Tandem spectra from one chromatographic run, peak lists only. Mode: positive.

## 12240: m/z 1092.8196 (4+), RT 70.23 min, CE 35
mz <- c(1022.2113, 1052.1426, 1054.9933, 1059.0009, 1059.6975, 1105.8652, 1143.2607, 1192.3406, 1221.3298, 1313.7896, 1336.6122, 1362.6835, 1392.9392, 1411.8236)
intensity <- c(474, 94, 102, 1000, 128, 131, 761, 415, 427, 470, 114, 922, 658, 392)

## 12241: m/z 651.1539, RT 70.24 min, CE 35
mz <- c(271.0825, 403.1644, 433.0919, 475.2261, 519.0690, 565.0577)
intensity <- c(1000, 21, 64, 34, 680, 53)

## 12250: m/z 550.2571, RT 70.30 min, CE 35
mz <- c(403.2733, 404.2717, 421.0326, 475.1555)
intensity <- c(1000, 115, 123, 73)

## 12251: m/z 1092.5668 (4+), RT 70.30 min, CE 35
mz <- c(930.2795, 1022.0670, 1058.8354, 1105.2347, 1142.9976, 1191.7159, 1192.3286, 1220.9231, 1280.2332, 1313.7520, 1362.3527, 1362.9930, 1392.9929, 1411.5438)
intensity <- c(243, 494, 991, 227, 674, 244, 311, 472, 155, 228, 1000, 210, 688, 431)

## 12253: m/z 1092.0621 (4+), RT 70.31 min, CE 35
mz <- c(767.3723, 893.3367, 911.3073, 929.2915, 938.7451, 1058.7925, 1073.2281, 1105.1727, 1142.8344, 1191.7881, 1220.8524, 1313.3503, 1362.2457, 1888.0248)
intensity <- c(600, 118, 97, 1000, 85, 229, 143, 84, 330, 262, 304, 110, 300, 95)

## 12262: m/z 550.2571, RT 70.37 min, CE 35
mz <- c(403.2661, 404.3015, 421.0568, 475.2150)
intensity <- c(1000, 121, 118, 66)

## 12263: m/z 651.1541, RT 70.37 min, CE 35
mz <- c(271.0632, 403.2422, 433.1412, 475.1935, 519.0405, 565.0530)
intensity <- c(1000, 24, 70, 33, 639, 56)

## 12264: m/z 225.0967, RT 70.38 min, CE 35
mz <- c(123.1030, 147.0601, 165.1080, 169.1441, 179.0642, 183.1304, 183.9298, 189.1449, 193.0029, 197.1034, 206.9757, 208.0272, 209.0693, 210.1375)
intensity <- c(97, 114, 119, 139, 163, 185, 302, 130, 290, 217, 1000, 114, 396, 134)

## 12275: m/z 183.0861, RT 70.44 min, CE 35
mz <- c(68.9785, 99.0209, 110.9735, 128.9782, 141.9985, 146.9414, 164.9370)
intensity <- c(40, 29, 33, 112, 36, 601, 1000)

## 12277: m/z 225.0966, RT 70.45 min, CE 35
mz <- c(133.0981, 146.9637, 165.0606, 169.1196, 179.1222, 183.0426, 184.0026, 189.0691, 193.1317, 197.1348, 207.0404, 208.1249, 208.9910, 210.1426)
intensity <- c(61, 71, 118, 119, 81, 114, 198, 109, 151, 153, 1000, 188, 470, 116)

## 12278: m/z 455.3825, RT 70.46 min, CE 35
mz <- c(255.1037, 281.1503, 283.1332, 322.9604, 325.3626, 337.3596, 341.1698, 391.2607, 395.1509, 397.2837, 409.2007, 411.1680, 437.2146, 446.1173)
intensity <- c(404, 294, 210, 377, 217, 357, 220, 242, 406, 587, 715, 576, 1000, 463)

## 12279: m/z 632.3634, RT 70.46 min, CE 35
mz <- c(417.3035, 435.4189, 444.3037, 485.3283, 486.3939, 543.3940, 551.3615, 579.3123, 596.1912, 597.0745, 598.1321, 599.2015, 607.8879, 614.2919)
intensity <- c(172, 1000, 34, 55, 24, 25, 28, 892, 24, 63, 26, 41, 26, 89)

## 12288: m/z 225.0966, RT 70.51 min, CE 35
mz <- c(123.0596, 161.0106, 165.1288, 169.1300, 179.1008, 183.1042, 183.9871, 189.1046, 192.9937, 197.0965, 204.0977, 207.0643, 209.0972, 210.1643)
intensity <- c(68, 141, 161, 230, 138, 195, 220, 153, 199, 208, 63, 1000, 784, 206)

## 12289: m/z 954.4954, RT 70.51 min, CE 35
mz <- c(671.3662, 703.3669, 774.3399, 792.3166, 816.4960, 900.4905, 918.4612)
intensity <- c(65, 100, 63, 1000, 33, 44, 54)

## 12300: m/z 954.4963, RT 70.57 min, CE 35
mz <- c(671.4524, 703.3963, 774.3987, 792.3641, 816.4887, 900.5650, 918.4164)
intensity <- c(61, 92, 58, 1000, 36, 37, 57)

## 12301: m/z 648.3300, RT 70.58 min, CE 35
mz <- c(191.0860, 223.1150, 249.0872, 274.0762, 315.0148, 327.1013, 341.1741, 373.1778, 399.1944, 416.1443, 444.1926, 502.3044, 519.2745, 573.3510)
intensity <- c(33, 107, 34, 49, 57, 137, 145, 712, 80, 175, 40, 45, 1000, 115)

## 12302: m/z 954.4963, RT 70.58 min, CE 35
mz <- c(672.4557, 703.4919, 704.4760, 775.3989, 792.5195, 793.4093, 817.4006, 835.4997, 901.4710, 919.3632)
intensity <- c(45, 26, 99, 56, 264, 1000, 34, 26, 44, 71)

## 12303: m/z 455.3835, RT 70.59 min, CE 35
mz <- c(228.0965, 234.9259, 283.1122, 305.1868, 311.1083, 323.1728, 346.7962, 351.1931, 367.3836, 385.6717, 395.3106, 397.3255, 398.6759, 437.3384)
intensity <- c(109, 88, 141, 78, 81, 95, 132, 105, 96, 116, 281, 204, 119, 1000)

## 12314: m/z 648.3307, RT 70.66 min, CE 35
mz <- c(191.0445, 223.1308, 249.0864, 274.0910, 315.1811, 327.1717, 341.0804, 373.1525, 399.3148, 416.1284, 502.3424, 519.1636, 573.2598, 630.4103)
intensity <- c(34, 111, 29, 42, 58, 103, 142, 641, 86, 181, 56, 1000, 101, 40)

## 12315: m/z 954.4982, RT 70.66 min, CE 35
mz <- c(671.4547, 703.4635, 774.3807, 792.3538, 816.5374, 900.5147, 918.5530)
intensity <- c(60, 101, 62, 1000, 29, 44, 47)

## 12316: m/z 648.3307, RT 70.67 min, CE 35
mz <- c(223.1582, 327.1662, 328.1888, 341.3165, 342.2986, 373.2089, 374.3256, 400.3278, 416.2256, 417.3163, 503.3453, 519.2469, 520.3134, 574.3942)
intensity <- c(89, 93, 53, 77, 77, 364, 543, 83, 83, 152, 82, 436, 1000, 107)

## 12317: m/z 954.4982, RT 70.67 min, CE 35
mz <- c(671.5177, 672.5471, 703.6308, 704.4913, 775.4714, 792.4949, 793.3671, 817.5077, 835.4367, 901.3817, 919.4973, 937.5565)
intensity <- c(23, 42, 38, 83, 57, 212, 1000, 21, 28, 58, 57, 27)

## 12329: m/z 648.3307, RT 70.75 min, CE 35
mz <- c(223.1091, 315.1461, 327.2481, 341.1801, 342.2180, 373.1821, 374.2126, 400.2242, 416.1959, 417.2578, 503.2067, 519.1989, 520.3030, 574.3652)
intensity <- c(67, 64, 94, 68, 123, 301, 545, 63, 71, 142, 68, 308, 1000, 132)

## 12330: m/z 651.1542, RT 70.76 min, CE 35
mz <- c(271.1299, 373.4223, 375.3050, 403.1603, 433.1378, 475.1469, 519.1021, 520.2518, 521.2304, 565.1885)
intensity <- c(1000, 22, 40, 21, 55, 43, 714, 23, 128, 63)

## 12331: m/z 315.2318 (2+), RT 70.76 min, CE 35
mz <- c(173.1503, 203.0908, 209.2317, 223.2360, 225.0928, 241.2296, 255.2135, 265.2075, 269.2001, 283.1613, 296.4908, 297.1542, 298.2007, 300.0842)
intensity <- c(55, 48, 38, 46, 52, 38, 156, 366, 60, 1000, 70, 420, 28, 42)

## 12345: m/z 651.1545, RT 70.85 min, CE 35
mz <- c(271.0527, 375.3151, 433.0822, 475.2124, 519.1476, 521.2853, 564.9730)
intensity <- c(1000, 24, 54, 31, 625, 56, 67)

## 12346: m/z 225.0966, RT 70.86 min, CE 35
mz <- c(146.8730, 165.0301, 169.0641, 179.0538, 182.9847, 183.9249, 189.0892, 193.0867, 197.0667, 207.0215, 208.2406, 209.1002, 210.1881, 211.0965)
intensity <- c(20, 37, 1000, 41, 69, 97, 48, 31, 44, 325, 52, 501, 29, 43)

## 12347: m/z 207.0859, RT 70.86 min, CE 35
mz <- c(89.0165, 110.9393, 128.8573, 132.9826, 145.0318, 146.9514, 151.0764, 163.0383, 176.0533, 177.0834, 179.0848, 188.9944, 190.9758, 192.0882)
intensity <- c(132, 99, 366, 272, 221, 286, 579, 54, 111, 75, 68, 1000, 122, 59)

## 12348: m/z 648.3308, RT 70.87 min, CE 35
mz <- c(223.0771, 271.1013, 327.0854, 341.2238, 342.2776, 373.2662, 374.2537, 417.4403, 437.1061, 503.2197, 519.3254, 520.3616, 574.2858, 631.4752)
intensity <- c(104, 104, 112, 105, 141, 371, 429, 102, 102, 83, 264, 1000, 128, 77)

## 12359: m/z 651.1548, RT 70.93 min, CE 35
mz <- c(271.0366, 403.1587, 433.1236, 475.1344, 501.1242, 519.0734, 565.2414)
intensity <- c(1000, 33, 67, 31, 22, 597, 55)

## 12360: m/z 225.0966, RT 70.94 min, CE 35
mz <- c(164.9662, 168.9277, 179.1426, 183.0402, 183.8837, 189.0815, 193.1836, 197.1879, 206.9851, 208.2645, 208.9708, 210.2188, 211.1085)
intensity <- c(29, 1000, 29, 70, 73, 66, 28, 34, 305, 68, 341, 30, 36)

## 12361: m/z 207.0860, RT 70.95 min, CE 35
mz <- c(68.9118, 88.9282, 110.9918, 128.9771, 133.0728, 145.0144, 146.9692, 151.0836, 165.0009, 176.1107, 177.0794, 179.0941, 189.0135, 191.0235)
intensity <- c(62, 114, 102, 286, 234, 180, 260, 507, 65, 101, 52, 54, 1000, 83)

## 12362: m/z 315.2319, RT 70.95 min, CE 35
mz <- c(147.1342, 171.0668, 173.1741, 203.0827, 209.0306, 223.1601, 225.2415, 239.1825, 241.1346, 255.2712, 265.2063, 269.2087, 283.1705, 297.2080)
intensity <- c(40, 38, 112, 40, 58, 46, 85, 36, 41, 122, 350, 80, 1000, 488)

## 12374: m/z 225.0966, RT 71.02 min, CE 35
mz <- c(104.9330, 165.0311, 168.9679, 179.1553, 183.0637, 183.9297, 189.1316, 193.0634, 197.1160, 206.9762, 208.2008, 209.0666, 210.1282, 211.0527)
intensity <- c(35, 28, 1000, 49, 76, 95, 90, 50, 47, 430, 59, 432, 42, 31)

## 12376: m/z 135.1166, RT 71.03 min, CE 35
mz <- c(79.0315, 93.0215, 106.9525, 119.0515)
intensity <- c(21, 312, 1000, 114)

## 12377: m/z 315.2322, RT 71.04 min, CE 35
mz <- c(147.1325, 171.0172, 173.1655, 203.1288, 209.1504, 225.1581, 231.1045, 241.1298, 255.1951, 265.2379, 269.1519, 271.0402, 283.2107, 297.0540)
intensity <- c(32, 31, 74, 48, 54, 61, 40, 58, 151, 416, 67, 63, 1000, 554)

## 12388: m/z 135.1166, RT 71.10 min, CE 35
mz <- c(78.9732, 92.9206, 106.9447, 119.0081)
intensity <- c(21, 292, 1000, 105)

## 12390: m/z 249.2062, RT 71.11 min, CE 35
mz <- c(100.9039, 114.8689, 116.9585, 172.9216, 175.0303, 189.0871, 191.0647, 193.1197, 207.2230, 231.0888)
intensity <- c(45, 323, 137, 1000, 87, 29, 41, 39, 21, 233)

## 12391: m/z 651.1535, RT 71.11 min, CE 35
mz <- c(271.0997, 272.1161, 402.9232, 403.7698, 433.1611, 434.1008, 475.4076, 519.3240, 520.1078, 521.9163, 566.1697, 633.5363, 634.2990)
intensity <- c(1000, 928, 30, 29, 35, 42, 40, 393, 830, 20, 36, 55, 49)

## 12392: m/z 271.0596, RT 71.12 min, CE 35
mz <- c(152.9264, 173.1037, 187.1475, 193.0207, 196.9504, 203.0110, 211.1893, 225.0471, 229.0564, 240.1472, 243.1359, 252.1711, 253.1229, 254.1834)
intensity <- c(730, 96, 123, 75, 80, 598, 135, 178, 329, 79, 172, 300, 1000, 122)

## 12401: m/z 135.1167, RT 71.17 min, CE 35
mz <- c(92.9280, 106.9569, 118.9941)
intensity <- c(279, 1000, 105)

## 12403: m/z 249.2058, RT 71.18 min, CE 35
mz <- c(101.0107, 115.0179, 116.9911, 134.9798, 172.9672, 175.0775, 189.1518, 193.1531, 203.0489, 207.1726, 231.0504)
intensity <- c(52, 304, 118, 33, 1000, 63, 59, 30, 38, 28, 251)

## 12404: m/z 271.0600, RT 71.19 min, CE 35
mz <- c(120.9044, 144.8103, 153.0434, 153.9987, 201.1325, 203.0471, 211.1145, 225.0336, 229.0735, 230.0678, 235.2376, 243.1554, 252.2494, 253.1281)
intensity <- c(160, 151, 1000, 133, 75, 575, 110, 238, 352, 98, 102, 232, 558, 971)

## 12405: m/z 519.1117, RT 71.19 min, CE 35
mz <- c(271.0794, 433.0754, 475.2656, 501.1282)
intensity <- c(1000, 213, 23, 42)

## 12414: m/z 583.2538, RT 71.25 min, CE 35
mz <- c(280.1483, 304.1042, 342.2396, 366.3488, 402.2423, 403.1729, 510.2774, 511.3036, 521.2222, 539.2608, 555.3501, 565.3157, 566.2968, 568.2619)
intensity <- c(86, 175, 68, 65, 1000, 134, 70, 89, 77, 127, 133, 260, 73, 96)

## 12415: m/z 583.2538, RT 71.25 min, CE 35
mz <- c(280.1553, 304.1638, 402.2255, 403.2429, 404.2604, 510.3597, 511.3168, 539.2833, 540.3824, 555.2518, 556.3044, 565.3082, 566.2937, 568.2633)
intensity <- c(92, 203, 1000, 625, 105, 94, 116, 104, 84, 151, 114, 234, 227, 88)

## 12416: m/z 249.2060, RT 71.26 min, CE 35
mz <- c(96.9508, 101.0173, 115.0600, 116.8797, 135.0903, 173.0309, 175.1817, 188.9777, 191.0711, 193.0910, 203.0943, 221.1265, 231.1005, 234.1167)
intensity <- c(24, 70, 215, 88, 23, 1000, 34, 31, 32, 27, 68, 24, 215, 51)

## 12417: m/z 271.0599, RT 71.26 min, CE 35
mz <- c(120.9486, 152.9486, 162.8716, 186.9136, 203.0608, 211.1680, 225.2111, 229.1248, 229.8536, 235.1480, 243.1591, 252.0967, 253.0596, 271.0597)
intensity <- c(55, 334, 41, 48, 203, 51, 103, 123, 34, 36, 66, 189, 421, 1000)

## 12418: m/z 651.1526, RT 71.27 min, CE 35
mz <- c(271.0870, 272.1403, 404.2811, 433.1342, 434.1314, 476.1956, 519.1176, 520.1998, 566.1776)
intensity <- c(929, 1000, 46, 36, 54, 35, 216, 879, 78)

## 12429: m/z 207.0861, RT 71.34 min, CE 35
mz <- c(68.9695, 88.9577, 98.9531, 111.0050, 128.9015, 132.9950, 145.0215, 146.9629, 150.9919, 176.1037, 177.1491, 179.1146, 188.9856, 192.0348)
intensity <- c(45, 94, 34, 89, 307, 209, 151, 215, 407, 151, 34, 54, 1000, 35)

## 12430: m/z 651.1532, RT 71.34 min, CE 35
mz <- c(271.0613, 272.1168, 432.9675, 434.0107, 475.5706, 476.2530, 519.3307, 520.2428, 565.3701, 566.2105, 570.7120, 608.4549, 633.4612, 634.2722)
intensity <- c(898, 1000, 30, 92, 40, 47, 305, 993, 33, 87, 25, 26, 73, 77)

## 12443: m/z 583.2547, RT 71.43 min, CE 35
mz <- c(280.1851, 304.1184, 342.2250, 366.1697, 402.2340, 403.2431, 510.2725, 511.3432, 521.2781, 539.3394, 555.2953, 565.2338, 566.3135, 568.3225)
intensity <- c(80, 159, 56, 70, 1000, 113, 81, 75, 56, 110, 167, 265, 84, 70)

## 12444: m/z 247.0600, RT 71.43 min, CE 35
mz <- c(216.9915, 232.0431)
intensity <- c(31, 1000)

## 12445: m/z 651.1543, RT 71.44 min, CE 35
mz <- c(271.0516, 433.1012, 475.1537, 519.0861, 565.1001)
intensity <- c(1000, 47, 30, 600, 64)

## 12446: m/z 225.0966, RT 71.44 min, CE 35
mz <- c(104.9738, 108.9876, 147.1201, 165.0915, 167.1447, 169.0400, 178.9926, 182.9604, 183.9184, 189.1553, 197.1136, 206.9983, 208.1252, 208.9647)
intensity <- c(45, 52, 48, 68, 37, 196, 53, 145, 216, 161, 65, 1000, 103, 165)

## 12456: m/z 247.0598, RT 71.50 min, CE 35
mz <- c(216.9748, 232.0316)
intensity <- c(27, 1000)

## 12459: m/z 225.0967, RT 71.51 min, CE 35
mz <- c(147.0897, 163.0274, 165.0814, 167.0769, 169.0724, 179.1103, 183.0380, 183.8755, 189.0787, 197.2230, 207.0151, 208.0373, 208.9822, 210.0290)
intensity <- c(76, 64, 110, 77, 160, 64, 186, 159, 154, 151, 1000, 146, 207, 69)

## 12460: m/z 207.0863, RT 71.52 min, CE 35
mz <- c(68.9182, 88.9458, 110.9721, 128.9651, 133.0569, 145.0870, 146.8804, 150.9968, 174.9811, 176.0629, 177.1214, 179.0767, 188.9563, 192.0580)
intensity <- c(71, 90, 87, 332, 272, 176, 220, 523, 105, 714, 142, 111, 1000, 134)

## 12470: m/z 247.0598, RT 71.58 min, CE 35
mz <- c(217.0100, 232.0107)
intensity <- c(34, 1000)

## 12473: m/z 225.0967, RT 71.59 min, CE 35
mz <- c(105.0674, 147.0600, 165.1907, 169.1200, 179.1586, 183.0371, 183.9545, 189.0013, 192.9078, 197.1247, 207.0805, 208.2512, 209.0010, 210.1099)
intensity <- c(118, 118, 131, 260, 215, 292, 258, 130, 69, 110, 1000, 174, 149, 102)

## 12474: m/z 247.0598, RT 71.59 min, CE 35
mz <- c(218.0600, 231.9603, 232.9955)
intensity <- c(28, 310, 1000)

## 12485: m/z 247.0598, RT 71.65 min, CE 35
mz <- c(218.0525, 232.1225, 233.0152)
intensity <- c(29, 277, 1000)

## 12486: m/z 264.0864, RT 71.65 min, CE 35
mz <- c(94.9528, 101.9857, 149.1787, 153.1054, 191.1168, 204.0971, 218.1474, 234.0892, 235.2839, 236.1126, 243.1002, 243.9920, 246.2919, 249.9052)
intensity <- c(172, 163, 190, 372, 195, 777, 458, 261, 248, 556, 279, 487, 1000, 189)

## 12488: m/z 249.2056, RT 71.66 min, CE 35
mz <- c(173.0471, 219.0650, 233.1600, 234.0687)
intensity <- c(25, 31, 114, 1000)

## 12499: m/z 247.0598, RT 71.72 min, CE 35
mz <- c(217.9796, 232.0175, 233.0233)
intensity <- c(28, 219, 1000)

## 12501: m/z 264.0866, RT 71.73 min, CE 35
mz <- c(124.1376, 161.0705, 190.0920, 203.9771, 206.1885, 207.0887, 218.1800, 221.1460, 235.0778, 236.2618, 244.0881, 246.1337, 250.2128, 252.9399)
intensity <- c(164, 136, 150, 243, 232, 147, 137, 194, 277, 183, 1000, 917, 214, 467)

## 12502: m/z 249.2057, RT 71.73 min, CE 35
mz <- c(173.0702, 219.0267, 233.0174, 234.0548)
intensity <- c(22, 29, 90, 1000)

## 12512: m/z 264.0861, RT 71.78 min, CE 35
mz <- c(123.0211, 149.0267, 189.9923, 194.1985, 203.0951, 203.9492, 206.1724, 218.2293, 221.9963, 223.0622, 236.1103, 244.0109, 246.2024, 249.1659)
intensity <- c(160, 115, 96, 156, 121, 178, 218, 222, 284, 121, 268, 1000, 717, 129)

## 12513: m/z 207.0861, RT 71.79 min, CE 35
mz <- c(68.9906, 89.0010, 128.9271, 133.0652, 145.0497, 146.9351, 151.1465, 164.9620, 174.9780, 176.0062, 177.0996, 179.0133, 188.9644, 192.1777)
intensity <- c(51, 53, 177, 105, 70, 148, 262, 55, 154, 1000, 227, 160, 486, 186)

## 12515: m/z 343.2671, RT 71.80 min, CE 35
mz <- c(236.0171, 307.2469, 314.3453, 325.1937)
intensity <- c(52, 39, 30, 1000)

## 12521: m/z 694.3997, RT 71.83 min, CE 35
mz <- c(335.2812, 353.4006, 369.2444, 453.0674, 454.2956, 489.5143, 497.0501, 513.9189, 577.2971, 618.5344, 629.6536, 659.2081, 675.6241, 676.5628)
intensity <- c(329, 282, 164, 188, 337, 146, 382, 142, 170, 193, 170, 1000, 310, 820)

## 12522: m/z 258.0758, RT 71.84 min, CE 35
mz <- c(158.0042, 173.1167, 198.1740, 200.0141, 214.0459, 214.9469, 216.2088, 222.1240, 229.2144, 230.1842, 237.1036, 238.9559, 240.2245, 251.0307)
intensity <- c(173, 170, 114, 433, 179, 103, 397, 140, 203, 446, 189, 296, 1000, 246)

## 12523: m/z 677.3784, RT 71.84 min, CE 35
mz <- c(246.1970, 314.1415, 377.0293, 409.2350, 453.5019, 487.4421, 569.5869, 618.8990, 636.4229, 641.3510, 649.3637, 658.9642, 659.6227, 662.5576)
intensity <- c(774, 404, 535, 477, 624, 821, 393, 649, 547, 1000, 443, 578, 907, 580)

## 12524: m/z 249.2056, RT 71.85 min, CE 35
mz <- c(173.0862, 219.1283, 228.0143, 228.8819, 231.1203, 233.0165, 234.0469)
intensity <- c(43, 25, 22, 20, 26, 87, 1000)

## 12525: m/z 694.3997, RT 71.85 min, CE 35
mz <- c(301.2805, 339.2506, 353.1625, 354.3318, 379.2311, 393.2670, 471.2537, 498.3268, 515.2015, 549.4494, 597.4162, 630.9373, 660.5615, 676.9230)
intensity <- c(391, 338, 335, 371, 380, 558, 541, 491, 317, 363, 945, 457, 575, 1000)

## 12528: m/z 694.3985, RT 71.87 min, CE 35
mz <- c(271.1247, 335.2921, 353.2900, 453.2353, 479.4503, 497.2318, 514.5621, 531.6148, 566.4066, 604.0384, 633.4867, 659.1183, 675.9993, 676.8644)
intensity <- c(139, 163, 1000, 127, 137, 710, 319, 129, 119, 135, 155, 461, 861, 555)

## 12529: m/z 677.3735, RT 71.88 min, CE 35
mz <- c(397.1909, 424.1190, 513.7096, 547.3135, 561.7128, 576.6284, 615.3532, 617.6172, 619.5734, 633.4075, 641.6742, 653.6395, 659.1757, 660.4513)
intensity <- c(125, 249, 164, 131, 125, 171, 164, 132, 150, 295, 149, 146, 1000, 308)

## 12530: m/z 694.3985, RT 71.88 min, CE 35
mz <- c(301.2278, 353.0652, 435.1913, 483.3641, 494.5994, 498.2746, 501.5585, 515.6649, 525.3216, 557.9637, 597.2117, 609.2039, 660.0620, 677.1740)
intensity <- c(183, 150, 190, 153, 254, 279, 166, 295, 128, 143, 189, 158, 243, 1000)

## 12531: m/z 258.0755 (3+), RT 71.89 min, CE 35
mz <- c(130.8429, 143.1133, 144.0529, 158.0237, 169.1879, 186.9788, 199.3664, 215.3641, 216.3275, 229.0444, 230.1103, 237.1432, 239.1105, 240.1712)
intensity <- c(136, 112, 138, 278, 174, 136, 182, 130, 133, 256, 473, 140, 401, 1000)

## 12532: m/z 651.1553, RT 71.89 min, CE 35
mz <- c(271.0721, 403.0182, 433.1013, 475.0932, 519.0816, 564.9437)
intensity <- c(1000, 27, 49, 32, 650, 58)

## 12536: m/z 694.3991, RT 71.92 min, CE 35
mz <- c(243.1621, 317.0493, 335.0823, 353.2458, 481.1616, 491.5019, 497.0978, 514.6071, 515.4578, 635.2838, 648.4057, 658.7679, 659.4227, 676.4520)
intensity <- c(76, 62, 270, 828, 63, 56, 1000, 406, 64, 76, 83, 199, 727, 954)

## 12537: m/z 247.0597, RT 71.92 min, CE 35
mz <- c(217.1111, 231.9735)
intensity <- c(28, 1000)

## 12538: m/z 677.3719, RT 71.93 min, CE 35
mz <- c(376.4183, 433.1691, 451.6841, 453.4590, 463.4913, 477.3378, 514.2465, 520.2186, 561.1668, 575.5530, 589.2844, 610.1126, 619.3487, 659.2482)
intensity <- c(182, 224, 206, 196, 187, 201, 221, 211, 280, 201, 211, 329, 847, 1000)

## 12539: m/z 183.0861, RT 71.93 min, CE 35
mz <- c(68.9386, 104.8788, 111.0403, 128.9863, 138.8931, 141.9852, 147.0021, 164.9353)
intensity <- c(36, 41, 21, 99, 52, 66, 517, 1000)

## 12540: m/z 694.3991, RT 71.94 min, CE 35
mz <- c(245.0744, 353.2057, 354.1223, 355.2926, 365.3104, 391.2334, 409.2801, 451.4840, 479.3024, 482.0488, 523.1993, 649.4429, 660.4003, 677.3983)
intensity <- c(366, 298, 298, 356, 500, 351, 528, 340, 318, 318, 318, 406, 279, 1000)

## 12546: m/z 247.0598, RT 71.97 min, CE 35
mz <- c(216.9679, 231.9800)
intensity <- c(31, 1000)

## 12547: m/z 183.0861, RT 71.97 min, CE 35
mz <- c(68.9506, 99.0102, 110.9442, 122.9536, 128.9898, 138.9493, 141.9086, 146.9587, 164.9415)
intensity <- c(26, 35, 39, 20, 71, 31, 56, 471, 1000)

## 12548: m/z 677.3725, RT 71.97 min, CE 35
mz <- c(270.9993, 302.0200, 370.4173, 451.4225, 488.1511, 538.4500, 578.5292, 591.6667, 607.4572, 618.8633, 625.4486, 635.4029, 641.6741, 660.4938)
intensity <- c(554, 436, 680, 611, 531, 455, 607, 1000, 350, 414, 497, 298, 454, 446)

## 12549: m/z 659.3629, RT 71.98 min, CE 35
mz <- c(303.3390, 335.2184, 351.2788, 369.3424, 377.3358, 387.3339, 405.2701, 419.3599, 425.4110, 443.2960, 461.3093, 479.3451, 497.2937, 641.1488)
intensity <- c(157, 754, 304, 372, 296, 199, 184, 188, 151, 1000, 592, 882, 316, 190)

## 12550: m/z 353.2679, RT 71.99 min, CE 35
mz <- c(149.1327, 159.0415, 163.2034, 173.0818, 177.1221, 187.0985, 243.1423, 244.3092, 245.0911, 261.1980, 263.3039, 279.2747, 317.2876, 335.2424)
intensity <- c(40, 34, 51, 52, 31, 36, 310, 85, 27, 1000, 34, 138, 62, 413)

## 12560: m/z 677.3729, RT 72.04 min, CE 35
mz <- c(310.9488, 386.3279, 463.2734, 471.0897, 512.2222, 532.1453, 537.6505, 546.9935, 549.3404, 611.6474, 632.9786, 646.2936, 659.7983, 660.4293)
intensity <- c(178, 279, 190, 269, 257, 169, 201, 252, 528, 478, 201, 189, 525, 1000)

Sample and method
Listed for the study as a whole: Petroselinum crispum, blank sample
Instrument: LTQ-FT (Thermo Fisher Scientific)
This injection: organism: Petroselinum crispum; tissue: shoot; cultivar: Paramount; treatment: greenhouse grown
Title: LC-MS analysis of parsley
Accession: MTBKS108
